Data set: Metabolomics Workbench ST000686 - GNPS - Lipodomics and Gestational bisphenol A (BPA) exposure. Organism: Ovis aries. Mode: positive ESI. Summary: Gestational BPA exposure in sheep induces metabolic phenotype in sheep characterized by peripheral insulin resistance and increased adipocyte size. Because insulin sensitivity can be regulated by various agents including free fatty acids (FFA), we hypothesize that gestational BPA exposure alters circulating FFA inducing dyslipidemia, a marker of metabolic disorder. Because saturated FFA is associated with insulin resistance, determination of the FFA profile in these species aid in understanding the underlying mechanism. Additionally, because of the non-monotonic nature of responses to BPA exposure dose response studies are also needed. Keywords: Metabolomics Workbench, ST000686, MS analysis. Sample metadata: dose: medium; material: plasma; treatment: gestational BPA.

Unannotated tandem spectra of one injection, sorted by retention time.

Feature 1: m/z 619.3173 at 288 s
565.2491 [999]
509.1833 [778]
337.1581 [714]
601.5149 [523]
265.0995 [470]
431.1377 [403]
525.8922 [388]
321.1614 [315]
542.9243 [263]
507.1731 [254]

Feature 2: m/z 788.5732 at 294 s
770.5685 [999]
788.5779 [939]
184.0729 [354]

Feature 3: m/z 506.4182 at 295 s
506.4207 [999]
88.1130 [795]
88.0761 [322]
88.0889 [97]
386.2957 [51]

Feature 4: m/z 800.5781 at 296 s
782.5661 [999]
800.5759 [789]
184.0734 [295]

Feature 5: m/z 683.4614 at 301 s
683.4668 [999]
623.3167 [514]
567.2554 [161]
511.1977 [121]
59.0622 [84]
510.1861 [79]
566.2438 [62]
643.2891 [44]
647.5124 [33]
359.2188 [33]

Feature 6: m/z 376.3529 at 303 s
376.3544 [999]
256.9641 [435]
274.9762 [94]
298.8926 [36]
214.9545 [30]
98.9755 [26]
316.9039 [20]

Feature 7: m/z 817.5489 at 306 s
817.5464 [999]
688.3934 [580]
632.3367 [269]
219.1720 [251]
744.4557 [194]
576.2655 [171]
526.2909 [111]
470.2264 [108]
800.5250 [87]
163.1102 [78]

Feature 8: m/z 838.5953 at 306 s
838.5952 [999]
820.5831 [927]
184.0728 [264]

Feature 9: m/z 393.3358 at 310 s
393.3326 [999]
149.0223 [251]
150.0262 [170]
151.0260 [140]
184.0723 [65]
169.0384 [24]
121.0283 [23]
168.0364 [17]
280.1720 [16]
71.0843 [15]

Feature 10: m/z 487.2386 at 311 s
417.1562 [999]
487.2315 [684]
147.0183 [117]
361.0926 [76]
210.9899 [58]
88.1112 [56]
165.0314 [51]
445.3588 [42]

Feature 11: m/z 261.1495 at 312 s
98.9742 [999]
160.0358 [852]
159.0321 [665]
140.0011 [535]
99.9794 [489]
141.0409 [452]
201.0242 [332]
140.9629 [278]
141.0031 [268]
123.0773 [260]

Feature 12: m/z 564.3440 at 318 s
564.3423 [999]
219.1738 [635]
346.1748 [454]
260.1645 [235]

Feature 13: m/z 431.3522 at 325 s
431.3511 [999]
167.0702 [148]
165.0907 [60]
193.0888 [59]
151.0749 [36]
166.0930 [32]
165.0542 [27]
221.1172 [26]
163.1102 [23]
231.1395 [22]

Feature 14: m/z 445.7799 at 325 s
367.1951 [999]
445.7812 [500]
385.2030 [183]
436.7887 [142]
368.1998 [90]
124.9985 [84]
323.2226 [71]
365.1823 [67]
437.2752 [62]
220.0749 [56]

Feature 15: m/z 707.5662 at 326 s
707.5657 [999]
648.4930 [265]
524.4991 [150]
184.0711 [17]
494.4919 [16]
500.4793 [15]
518.4940 [14]

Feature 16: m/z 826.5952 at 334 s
808.5834 [999]
826.5932 [668]
184.0732 [275]

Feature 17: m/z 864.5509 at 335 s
864.5478 [999]
805.4745 [188]
846.5975 [115]
665.5090 [76]
789.4980 [68]
184.0719 [42]
681.4802 [39]
848.5735 [23]
806.4949 [15]
681.5361 [10]

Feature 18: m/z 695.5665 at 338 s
695.5660 [999]
636.4930 [366]
512.5009 [145]
482.4913 [24]

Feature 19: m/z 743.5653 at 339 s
743.5621 [999]
684.4924 [147]
560.5013 [127]
184.0725 [63]
185.0751 [10]
664.4552 [8]
683.4841 [7]

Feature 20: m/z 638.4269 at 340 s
638.4326 [999]
621.3102 [607]
88.1133 [245]
509.1855 [125]
565.2473 [104]
88.0763 [59]
453.1225 [43]
495.2687 [40]
551.3183 [31]
279.1110 [30]

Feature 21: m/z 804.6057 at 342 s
184.0731 [999]
220.1774 [797]
219.1741 [742]
221.1809 [316]
787.5336 [248]
786.5983 [224]
222.1831 [53]
745.4723 [49]

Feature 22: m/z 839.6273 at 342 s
839.6300 [999]
821.6223 [376]
184.0733 [159]
822.4855 [75]
579.5343 [64]
780.5847 [49]
780.5280 [44]
656.5853 [38]
185.0756 [35]
781.5537 [26]

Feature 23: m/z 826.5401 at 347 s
808.5841 [999]
184.0732 [291]
767.4623 [54]
643.4684 [46]

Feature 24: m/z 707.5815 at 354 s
707.5853 [999]
184.0731 [383]
186.0774 [150]
185.0763 [125]
187.0817 [37]
124.9994 [34]

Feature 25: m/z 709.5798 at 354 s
709.5819 [999]
650.5065 [262]
526.5164 [153]
184.0740 [27]
496.5039 [19]
520.5110 [13]

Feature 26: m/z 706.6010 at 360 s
184.0733 [999]
185.0763 [385]
186.0776 [310]
187.0806 [44]

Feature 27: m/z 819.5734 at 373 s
819.5630 [999]
184.0730 [132]
636.4844 [49]
732.5573 [47]
748.5760 [33]
760.4399 [25]
86.0964 [21]
760.4938 [15]
655.4139 [11]
556.5033 [8]

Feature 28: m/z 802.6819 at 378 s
802.6763 [999]
184.0739 [182]
86.0972 [71]
731.6009 [42]
198.0877 [37]
784.5801 [30]
526.3284 [28]
619.4721 [24]
219.1760 [19]
799.9633 [19]

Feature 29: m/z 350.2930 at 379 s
264.2685 [999]
184.0731 [953]
350.2923 [221]
125.0013 [194]
265.2711 [109]
86.0974 [95]
185.0780 [57]
149.1315 [44]

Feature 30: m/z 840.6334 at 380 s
782.5684 [999]
840.6275 [380]
184.0731 [205]
822.6334 [76]

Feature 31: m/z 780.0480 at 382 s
721.4777 [999]
597.4839 [775]
575.5020 [189]
184.0727 [158]
146.9816 [117]
778.0464 [49]

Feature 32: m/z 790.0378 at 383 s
790.0442 [999]
184.0729 [894]
649.5200 [252]
605.5516 [187]
478.3292 [89]
526.3328 [76]
502.3291 [60]
598.4913 [50]
661.9257 [40]
479.3341 [38]

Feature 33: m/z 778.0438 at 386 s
778.0434 [999]
184.0732 [716]
579.5335 [364]
502.3283 [120]
478.3289 [100]
503.3315 [59]
649.9225 [55]
479.3318 [46]
575.5026 [44]

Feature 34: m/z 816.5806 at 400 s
816.5886 [999]
184.0733 [196]
758.5634 [29]
86.0977 [25]
757.5068 [20]
745.6198 [20]
198.0889 [14]
813.9589 [8]

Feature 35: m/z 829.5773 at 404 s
829.5694 [999]
184.0727 [116]
770.4818 [42]
742.5728 [37]
758.5950 [29]
770.5363 [29]
646.4880 [29]
646.5503 [20]
86.0970 [16]
472.2502 [15]

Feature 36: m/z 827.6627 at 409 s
827.6623 [999]
184.0733 [110]
756.5881 [82]
768.5051 [67]
86.0975 [59]
809.5863 [38]
198.0886 [21]
769.6061 [16]
767.6054 [14]
644.5052 [14]

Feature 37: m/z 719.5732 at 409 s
719.5815 [999]
184.0727 [307]
578.5213 [222]
185.0762 [48]
577.5146 [19]

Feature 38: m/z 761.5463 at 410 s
184.0730 [999]
185.0753 [446]
759.1361 [101]
125.0002 [71]

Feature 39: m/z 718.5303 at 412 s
577.5185 [999]
184.0731 [515]
718.5407 [411]

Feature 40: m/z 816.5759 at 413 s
816.5781 [999]
184.0728 [146]
757.5107 [130]
810.6042 [35]
504.3470 [31]
550.3265 [29]
506.3590 [29]
633.5264 [26]
478.3295 [24]
463.3314 [22]

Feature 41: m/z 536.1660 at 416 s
536.1632 [999]
281.0501 [849]
503.1056 [341]
519.1365 [264]
415.0349 [250]
299.0607 [167]
326.9647 [142]
147.0648 [114]
341.0164 [102]
221.0837 [59]

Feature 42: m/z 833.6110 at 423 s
774.5125 [999]
650.5201 [987]
649.5148 [141]
773.5075 [87]
628.5368 [79]
184.0730 [65]
808.5836 [65]
146.9817 [52]

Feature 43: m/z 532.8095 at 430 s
264.2672 [999]
516.5222 [240]
252.2753 [168]
282.2780 [44]

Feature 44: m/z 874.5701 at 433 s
874.5732 [999]
815.5004 [160]
787.6038 [128]
649.5107 [41]
184.0736 [24]
691.5109 [19]
773.5015 [17]
775.6094 [16]
808.5858 [12]
691.5508 [12]

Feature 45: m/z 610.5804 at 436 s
610.5809 [999]
279.1155 [261]
283.2629 [177]
223.0519 [143]
575.4991 [141]
59.0632 [125]
271.2064 [110]
215.1434 [87]
297.1262 [59]
335.1766 [55]

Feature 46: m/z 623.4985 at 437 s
606.3182 [999]
550.2546 [280]
623.5034 [197]
494.1949 [118]
438.1276 [57]
567.2620 [50]
336.1797 [50]
335.1772 [48]
549.2521 [48]
493.1902 [44]

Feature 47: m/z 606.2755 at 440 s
279.1148 [999]
280.1182 [860]
336.1809 [854]
335.1774 [659]
272.2091 [490]
223.0518 [390]
271.2057 [354]
550.2568 [343]
224.0549 [208]
494.1936 [188]

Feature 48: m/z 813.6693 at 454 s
813.6719 [999]
184.0734 [864]
754.5353 [176]
185.0764 [165]
630.5443 [90]
186.0777 [40]

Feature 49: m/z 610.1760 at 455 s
610.1837 [999]
575.5035 [755]
355.0704 [478]
313.2739 [253]
337.2739 [213]
339.2906 [127]
281.0524 [99]
221.0839 [88]
311.2579 [75]
266.9992 [65]

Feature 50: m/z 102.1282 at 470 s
102.1293 [999]
60.0472 [635]
60.0838 [348]
58.0672 [119]
74.0987 [63]

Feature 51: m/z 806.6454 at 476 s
806.6458 [999]
184.0730 [46]
777.1038 [19]
586.5950 [15]
747.5983 [15]
747.5253 [12]
604.6011 [12]
747.4894 [11]
623.6117 [11]
623.4994 [10]

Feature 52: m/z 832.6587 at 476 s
832.6592 [999]
773.5078 [128]
649.5118 [103]
630.6137 [22]
184.0716 [19]
774.6071 [18]
774.6351 [17]
803.1136 [16]
612.6008 [13]
803.6249 [12]

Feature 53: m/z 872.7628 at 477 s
872.7549 [999]
801.6853 [80]
813.5736 [78]
814.6835 [47]
86.0971 [43]
184.0711 [38]
835.6724 [38]
812.6482 [37]
198.0884 [24]
814.6426 [22]

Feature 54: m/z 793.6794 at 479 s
793.6738 [999]
734.6000 [178]
610.6098 [76]
734.5186 [33]
184.0731 [33]
185.0764 [12]
727.5659 [9]
580.6051 [8]
186.0778 [8]
735.5212 [8]

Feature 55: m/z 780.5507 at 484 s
780.5510 [999]
721.4775 [117]
597.4846 [79]
264.2681 [65]
184.0730 [30]
575.5007 [28]
600.6056 [25]
721.5688 [14]
146.9818 [11]
618.6146 [10]

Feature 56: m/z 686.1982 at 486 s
686.2003 [999]
431.0854 [206]
357.0668 [79]
343.0162 [73]
341.0142 [70]
355.0715 [68]
429.0900 [66]
342.0157 [49]
221.0816 [31]
430.0867 [30]

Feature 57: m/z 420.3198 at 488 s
420.3182 [999]
411.3152 [287]
162.9460 [165]
411.8133 [103]
264.2680 [97]
184.0734 [82]
325.0409 [63]
240.0281 [63]
149.0221 [63]
222.0190 [62]

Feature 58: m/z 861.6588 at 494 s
861.6652 [999]
823.6611 [193]
802.6094 [108]
831.6420 [87]
832.1481 [85]
764.5926 [72]
678.6099 [37]
802.5499 [35]
640.5994 [34]
824.6608 [34]

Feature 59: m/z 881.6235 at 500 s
881.6240 [999]
823.6664 [421]
764.5922 [137]
640.5977 [46]
821.7100 [18]

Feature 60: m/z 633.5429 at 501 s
633.5400 [999]
264.2680 [130]
265.2713 [110]
615.6242 [80]
282.2787 [26]
283.2816 [15]
545.4573 [15]
252.2661 [11]
631.5097 [11]
603.6239 [10]

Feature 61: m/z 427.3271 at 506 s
427.3268 [999]
418.3216 [206]
162.9459 [114]
418.8248 [102]
185.1162 [90]
264.2715 [55]
180.9564 [33]
136.9286 [31]
315.2617 [26]
203.1275 [24]

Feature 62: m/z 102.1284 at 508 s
102.1293 [999]
60.0472 [428]
60.0838 [412]
58.0668 [179]
74.0983 [66]
72.0825 [23]
57.0723 [19]

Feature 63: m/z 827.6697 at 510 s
184.0728 [999]
809.6992 [142]
768.6143 [99]
647.6516 [74]
798.1262 [60]
816.6995 [53]
798.6306 [51]
817.7075 [43]

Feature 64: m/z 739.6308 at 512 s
739.6329 [999]
680.4943 [108]
59.0626 [97]
556.5016 [92]
282.2777 [36]
369.3508 [28]
703.5683 [15]
722.5836 [14]
710.2938 [8]
703.5540 [8]

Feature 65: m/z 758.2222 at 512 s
758.2224 [999]
281.0508 [164]
503.1062 [141]
429.0885 [100]
341.0177 [84]
355.0699 [62]
415.0371 [60]
184.0725 [55]
299.0614 [35]
221.0839 [34]

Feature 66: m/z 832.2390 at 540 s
832.2392 [999]
355.0695 [257]
281.0510 [75]
221.0834 [43]
503.1068 [42]
429.0880 [42]
415.0351 [27]
341.0181 [26]
773.5051 [20]
649.5165 [17]

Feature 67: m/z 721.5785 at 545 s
721.5742 [999]
397.2738 [113]
711.5627 [57]
59.0627 [51]
580.5503 [18]
451.2181 [16]
184.0714 [12]
343.2224 [10]
580.5284 [7]
719.2657 [7]

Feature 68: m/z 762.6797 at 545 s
762.6715 [999]
184.0721 [954]
100.1121 [141]
333.1722 [50]
369.3479 [47]

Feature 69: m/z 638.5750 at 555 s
620.6588 [999]
621.3120 [752]
565.2512 [428]
269.3033 [309]
636.5957 [261]
603.6105 [218]
582.2426 [214]
283.3180 [208]
311.2887 [202]
509.1850 [200]

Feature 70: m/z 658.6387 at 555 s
640.6260 [999]
658.6453 [194]
360.3514 [177]

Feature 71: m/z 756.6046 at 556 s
756.6058 [999]
696.5839 [338]
337.2405 [179]
355.2515 [62]
711.5676 [22]
397.2912 [19]
184.0727 [17]

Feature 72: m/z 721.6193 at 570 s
721.6151 [999]
451.2185 [146]
397.2740 [106]
580.5403 [102]
595.3370 [57]
59.0636 [52]
704.6917 [37]
184.0713 [35]
689.5829 [30]
469.1950 [27]

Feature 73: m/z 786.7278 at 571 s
786.7292 [999]
184.0726 [252]

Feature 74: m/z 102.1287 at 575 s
102.1288 [999]
60.0833 [414]
60.0469 [340]
58.0675 [237]
74.0979 [117]
72.0826 [37]
57.0719 [18]

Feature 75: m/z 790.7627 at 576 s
790.7621 [999]
508.5081 [394]
772.7518 [218]
184.0726 [171]
561.4894 [128]
547.4706 [78]
526.5172 [61]
185.0755 [39]
522.5240 [39]
519.4425 [36]

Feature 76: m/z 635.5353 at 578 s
635.5355 [999]
267.1926 [166]
618.4332 [50]
603.5820 [19]
291.2316 [11]
585.6082 [8]

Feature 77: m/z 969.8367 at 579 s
969.8339 [999]
184.0724 [149]
934.7925 [130]
947.7675 [64]
685.5599 [32]
652.5386 [23]
605.5488 [22]
606.5491 [15]
650.5200 [14]
951.8475 [10]

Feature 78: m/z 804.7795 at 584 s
804.7796 [999]
522.5233 [520]
786.7686 [185]
540.5355 [100]
561.4876 [69]
575.5016 [46]
507.4410 [31]
573.4877 [28]
533.4576 [25]
504.5141 [25]

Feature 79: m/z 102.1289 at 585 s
102.1286 [999]
60.0838 [459]
60.0469 [388]
58.0676 [271]
74.0980 [160]
72.0821 [40]
57.0717 [22]

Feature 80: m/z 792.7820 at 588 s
792.7805 [999]
508.5078 [230]
774.7709 [216]
522.5241 [204]
536.5389 [123]
493.4255 [117]
549.4855 [108]
563.4998 [107]
521.4560 [81]
547.4703 [66]

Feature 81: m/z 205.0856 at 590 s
149.0222 [999]
163.9694 [239]
93.0350 [60]
65.0399 [58]
78.9535 [45]

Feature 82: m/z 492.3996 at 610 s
102.1286 [999]
475.2951 [142]
363.1703 [82]
251.0436 [51]

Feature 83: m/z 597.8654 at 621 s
597.8619 [999]
90.1279 [8]
88.1126 [8]
69.0709 [6]

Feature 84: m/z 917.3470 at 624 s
612.8840 [999]
917.3412 [957]
613.8907 [763]
611.8793 [189]
614.8934 [126]

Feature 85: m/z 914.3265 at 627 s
914.3245 [999]
610.8719 [492]
609.8655 [439]
611.8778 [377]
612.8840 [214]
613.8895 [88]
608.8590 [43]

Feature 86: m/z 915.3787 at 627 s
611.8782 [999]
610.8717 [928]
612.8837 [651]
613.8895 [239]
609.8649 [96]

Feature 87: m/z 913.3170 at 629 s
913.3207 [999]
609.8659 [296]
608.8594 [247]
610.8719 [229]
592.5363 [189]
611.8775 [156]
591.5355 [113]
612.8836 [94]
896.7766 [80]
626.5209 [65]

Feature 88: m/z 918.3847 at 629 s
613.8924 [999]
614.8962 [121]
612.8856 [111]

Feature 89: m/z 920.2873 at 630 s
920.2902 [999]
615.8983 [139]
614.8952 [116]
613.8909 [57]
902.8901 [13]
636.6299 [9]
616.9016 [7]
631.8491 [7]
612.8859 [6]

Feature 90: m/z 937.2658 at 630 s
937.2712 [999]
879.7419 [172]
855.7376 [168]
920.2914 [123]
920.7723 [87]
615.8973 [77]
919.8692 [44]
614.8891 [38]
613.8896 [31]
920.8685 [27]

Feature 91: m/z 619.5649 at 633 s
619.5645 [999]
264.2672 [142]
265.2718 [120]
601.6109 [55]
559.9545 [40]
282.2787 [26]
589.6169 [26]
283.2827 [25]
253.2716 [17]
251.2542 [15]

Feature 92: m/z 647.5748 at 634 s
647.5698 [999]
343.1932 [131]
629.6495 [130]
264.2680 [89]
265.2681 [82]
463.4336 [41]
359.2962 [36]
135.1192 [33]
279.2843 [32]
279.2327 [32]

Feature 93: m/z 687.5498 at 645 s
687.5452 [999]
264.2767 [8]

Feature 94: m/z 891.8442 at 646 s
592.5356 [999]
604.5363 [640]
591.5325 [496]
606.5520 [403]
603.5321 [363]
590.5197 [295]
594.5513 [219]
605.5488 [180]
589.5164 [172]
593.5500 [118]

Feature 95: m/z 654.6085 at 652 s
369.3506 [999]
654.6153 [380]
135.1180 [42]

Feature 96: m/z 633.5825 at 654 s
633.5808 [999]
264.2678 [102]
265.2710 [77]
615.6243 [26]
282.2794 [14]
283.2825 [10]
252.2670 [9]
603.6274 [7]
95.0864 [6]
631.5467 [6]

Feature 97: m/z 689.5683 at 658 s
689.5645 [999]
648.5768 [459]
647.5755 [41]
631.5925 [26]
673.5793 [25]
184.0731 [23]

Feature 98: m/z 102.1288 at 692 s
102.1288 [999]
60.0838 [516]
60.0471 [327]
58.0677 [291]
74.0982 [161]
72.0826 [46]
57.0724 [23]

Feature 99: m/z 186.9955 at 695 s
104.9929 [999]
169.9659 [354]
127.9562 [248]
186.9944 [244]
145.0972 [100]

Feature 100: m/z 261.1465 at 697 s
98.9752 [999]
242.9743 [535]
140.0022 [465]
159.0308 [275]
141.0037 [232]
99.9795 [205]
160.0351 [203]
140.9598 [166]
200.9251 [145]
178.0499 [120]

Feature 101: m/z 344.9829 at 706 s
262.9809 [999]
285.1663 [727]
344.9838 [727]
104.9923 [243]
328.0803 [191]
155.0311 [119]
229.1040 [93]
303.1778 [67]
328.2029 [62]
173.0421 [48]
